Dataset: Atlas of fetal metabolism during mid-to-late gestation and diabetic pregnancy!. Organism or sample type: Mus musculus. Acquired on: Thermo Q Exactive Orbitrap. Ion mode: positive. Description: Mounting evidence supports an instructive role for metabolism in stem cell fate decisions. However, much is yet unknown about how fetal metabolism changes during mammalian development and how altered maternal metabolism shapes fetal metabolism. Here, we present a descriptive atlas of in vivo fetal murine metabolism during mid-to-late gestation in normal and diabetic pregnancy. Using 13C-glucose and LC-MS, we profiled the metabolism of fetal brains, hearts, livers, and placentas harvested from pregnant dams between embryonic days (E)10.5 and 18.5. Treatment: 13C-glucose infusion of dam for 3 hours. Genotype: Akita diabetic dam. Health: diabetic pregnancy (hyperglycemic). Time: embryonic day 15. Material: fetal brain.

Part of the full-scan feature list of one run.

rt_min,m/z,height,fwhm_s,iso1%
6.71,211.0881,2.4e5,22,-
6.71,254.1139,2.3e5,22,-
6.71,406.1310,1.7e5,22,16
6.71,212.0117,1.6e5,38,-
6.71,285.1278,1.6e5,25,-
6.71,212.0593,1.6e5,35,-
6.71,310.1198,1.5e5,19,-
6.71,212.0864,1.3e5,28,-
6.71,277.0993,1.3e5,19,-
6.71,280.1092,1.2e5,19,-
6.71,164.0291,1.2e5,19,-
6.71,256.1207,1.1e5,22,-
6.71,261.1374,9.6e4,22,-
6.71,275.0925,9.6e4,19,-
6.71,257.1239,8.8e4,22,-
6.71,208.0780,8.3e4,22,-
6.71,219.0971,7.6e4,28,25
6.71,320.0733,7.0e4,16,-
6.71,212.0800,6.8e4,25,-
6.71,307.1094,6.4e4,19,-
6.71,189.1061,6.2e4,25,-
6.71,120.0550,5.9e4,22,-
6.71,292.1019,5.7e4,22,-
6.71,286.1310,5.3e4,25,-
6.71,287.1345,5.2e4,22,-
6.71,212.0742,4.8e4,22,-
6.71,278.1026,4.3e4,16,-
6.71,372.0826,4.0e4,19,-
6.71,260.1338,3.9e4,19,-
6.71,266.0297,3.6e4,19,-
6.71,210.0848,3.5e4,19,-
6.71,290.0629,3.4e4,16,-
6.71,279.1060,3.2e4,16,-
6.71,178.0708,2.6e4,13,-
6.71,209.0682,2.6e4,28,-
6.71,186.1233,2.4e4,19,-
6.71,326.0934,2.2e4,13,-
6.71,429.1578,2.1e4,19,-
6.71,89.1077,2.0e4,28,-
6.76,212.0627,1.8e5,35,-
